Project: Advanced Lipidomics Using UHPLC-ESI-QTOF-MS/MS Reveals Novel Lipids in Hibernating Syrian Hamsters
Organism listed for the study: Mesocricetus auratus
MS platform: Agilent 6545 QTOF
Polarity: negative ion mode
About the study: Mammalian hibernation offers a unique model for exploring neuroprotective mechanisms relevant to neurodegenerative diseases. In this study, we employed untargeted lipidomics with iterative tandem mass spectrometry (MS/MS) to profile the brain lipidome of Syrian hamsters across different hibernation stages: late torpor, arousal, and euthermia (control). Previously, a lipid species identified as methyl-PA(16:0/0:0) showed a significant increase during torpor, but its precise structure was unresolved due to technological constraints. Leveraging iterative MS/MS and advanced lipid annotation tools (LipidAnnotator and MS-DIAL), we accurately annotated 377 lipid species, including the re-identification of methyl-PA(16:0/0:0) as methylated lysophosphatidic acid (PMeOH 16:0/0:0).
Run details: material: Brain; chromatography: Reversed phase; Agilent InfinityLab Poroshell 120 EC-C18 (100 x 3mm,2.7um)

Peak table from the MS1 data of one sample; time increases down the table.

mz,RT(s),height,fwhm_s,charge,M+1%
455.264,53,7.8e2,10,-,-
431.268,53,6.8e2,14,-,-
265.180,53,6.5e2,11,-,-
487.303,53,6.4e2,16,-,-
195.139,53,6.2e2,12,-,-
227.164,53,6.1e2,11,-,-
153.092,54,3.5e3,5,-,-
297.206,54,2.5e3,11,1,28
213.055,54,2.1e3,10,-,-
331.248,54,1.9e3,9,1,27
186.113,54,1.7e3,3,-,-
381.227,54,1.6e3,10,-,-
247.134,54,1.4e3,9,-,-
508.267,54,7.9e2,10,-,-
477.226,54,6.2e2,5,-,-
286.209,54,6.1e2,14,-,-
257.175,54,5.8e2,10,-,-
219.138,55,2.4e3,7,-,-
213.149,55,2.4e3,6,-,-
289.180,55,1.1e3,6,-,-
300.226,55,9.4e2,10,-,-
397.221,55,8.9e2,12,-,-
131.082,55,8.9e2,9,-,-
297.169,55,8.1e2,10,-,-
377.197,55,7.3e2,12,-,-
554.309,55,6.7e2,7,-,-
287.221,55,5.4e2,7,-,-
61.989,56,2.2e3,12,-,-
239.165,56,1.3e3,7,-,-
270.172,56,1.2e3,4,-,-
506.252,56,1.1e3,9,-,-
271.191,56,5.0e2,16,-,-
331.191,57,2.7e3,10,1,25
379.248,57,1.4e3,10,1,37
401.246,57,7.3e2,6,-,-
371.202,57,5.0e2,5,-,-
277.182,58,2.7e3,5,1,28
357.264,58,2.4e3,6,-,-
341.232,58,1.8e3,7,-,-
375.218,58,1.6e3,5,-,-
241.180,58,1.5e3,9,-,-
315.216,58,1.5e3,13,-,-
255.196,58,1.5e3,5,-,-
371.243,58,1.5e3,13,-,-
385.258,58,1.4e3,5,-,-
293.211,58,1.4e3,9,-,-
397.259,58,1.2e3,5,-,-
373.259,58,1.1e3,9,-,-
425.254,58,1.1e3,10,-,-
361.237,58,9.6e2,4,-,-
399.237,58,8.4e2,10,-,-
443.264,58,7.8e2,10,-,-
154.062,58,7.6e2,14,-,-
439.269,58,7.1e2,7,-,-
233.117,58,7.0e2,5,-,-
514.324,58,6.4e2,24,-,-
363.252,58,6.3e2,6,-,-
512.353,58,5.4e2,31,-,-
509.274,58,5.3e2,9,-,-
339.253,60,3.2e3,13,1,22
465.262,60,3.2e3,3,-,-
291.197,60,2.9e3,10,1,19
341.269,60,2.3e3,4,-,-
355.248,60,2.2e3,12,1,35
536.299,60,2.1e3,4,-,-
253.180,60,2.1e3,4,-,-
522.282,60,1.6e3,4,1,29
357.226,60,1.5e3,10,-,-
552.293,60,1.5e3,4,1,49
538.280,60,1.4e3,5,-,-
383.243,60,1.3e3,9,-,-
537.303,60,1.2e3,7,-,-
249.149,60,1.2e3,12,-,-
359.237,60,1.2e3,6,-,-
534.284,60,1.1e3,6,-,-
327.252,60,1.0e3,6,-,-
387.239,60,9.2e2,16,-,-
427.270,60,8.9e2,6,-,-
381.263,60,8.1e2,10,-,-
382.296,60,8.1e2,6,-,-
467.265,60,7.9e2,10,-,-
461.289,60,7.1e2,10,-,-
481.316,60,7.0e2,12,-,-
323.223,60,6.9e2,16,-,-
325.237,60,6.9e2,9,-,-
237.185,60,6.7e2,11,-,-
482.258,60,6.6e2,6,-,-
301.237,60,6.5e2,7,-,-
520.269,60,6.3e2,6,-,-
445.285,60,6.1e2,9,-,-
499.325,60,5.8e2,7,-,-
365.232,60,5.4e2,11,-,-
515.325,60,4.9e2,7,-,-
221.154,61,1.4e3,8,-,-
409.107,61,9.8e2,11,-,-
223.028,63,1.8e3,3,-,-
239.062,63,1.1e3,3,-,-
298.932,63,4.9e2,34,-,-
285.206,64,2.6e3,17,-,-
161.006,64,8.1e2,18,-,-
